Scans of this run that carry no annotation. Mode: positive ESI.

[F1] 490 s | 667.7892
m/z,rel_int
667.7892,100
283.2487,26
311.2842,24
226.9398,8
665.4100,6
158.9415,5
284.2526,4
309.2692,4
409.2559,3
218.9070,3
90.9456,3
437.1917,3
175.0135,3
496.3277,3

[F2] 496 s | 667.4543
m/z,rel_int
667.4539,100
283.2497,21
311.2802,19
552.3310,10
664.4612,9
226.9363,8
608.3940,8
496.2651,7
409.2534,5
158.9406,4
525.3362,4
496.3271,4
665.4195,3
175.1121,3

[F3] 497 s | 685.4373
m/z,rel_int
685.4365,100

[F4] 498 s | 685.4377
m/z,rel_int
685.4368,100

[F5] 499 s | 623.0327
m/z,rel_int
540.0026,100
623.0328,94
477.9854,34
558.0126,32
393.9628,25
475.9879,20
413.9712,19
415.9659,16
455.9783,14
331.9425,13
541.0083,12
457.9777,9
353.9467,7
395.9629,7

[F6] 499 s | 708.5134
m/z,rel_int
551.3257,100
495.2643,83
607.3883,82
663.4547,60
608.3959,47
552.3305,42
664.4575,40
496.2676,36
439.1960,14
609.3951,10
553.3365,7
497.2719,7
665.4558,7
705.4678,5

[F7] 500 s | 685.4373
m/z,rel_int
685.4374,100

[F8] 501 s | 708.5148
m/z,rel_int
551.3294,100
495.2635,79
663.4546,76
607.3930,73
552.3308,37
664.4615,34
608.3968,34
496.2658,28
439.1981,26
609.3991,11
665.4658,10
553.3342,10
440.2043,5
497.2663,5

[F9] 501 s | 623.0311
m/z,rel_int
623.0312,100
540.0039,92
477.9850,32
558.0120,30
393.9615,28
455.9853,18
415.9671,17
475.9904,17
413.9726,12
331.9436,11
541.0071,10
289.9328,6
269.9260,5
457.9773,5

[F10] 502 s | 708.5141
m/z,rel_int
551.3278,100
495.2635,99
607.3904,92
663.4550,54
552.3302,45
608.3934,40
664.4608,33
496.2668,28
439.1966,18
609.3997,10
553.3340,7
705.4957,7
665.4582,5
497.2706,5

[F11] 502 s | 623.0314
m/z,rel_int
623.0312,100
540.0020,81
477.9847,33
558.0140,23
393.9648,18
475.9899,15
413.9696,12
455.9834,12
415.9662,9
331.9452,8
351.9496,8
541.0074,7
478.9844,6
391.9697,5

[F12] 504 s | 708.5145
m/z,rel_int
551.3268,100
607.3909,85
495.2634,83
663.4541,61
608.3939,46
552.3312,34
664.4591,30
496.2651,28
439.2045,17
609.3939,11
706.4816,8
440.2000,8
497.2695,7
553.3284,7

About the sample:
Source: Staphylococcus sp.
Instrument: impact HD
Medium: TSB
Extract: SPE HLB, 100% MeOH elution
Setting: human skin isolate
Material: culture extract of skin isolate
Data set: Human Skin Microbiome Isolates
Keywords: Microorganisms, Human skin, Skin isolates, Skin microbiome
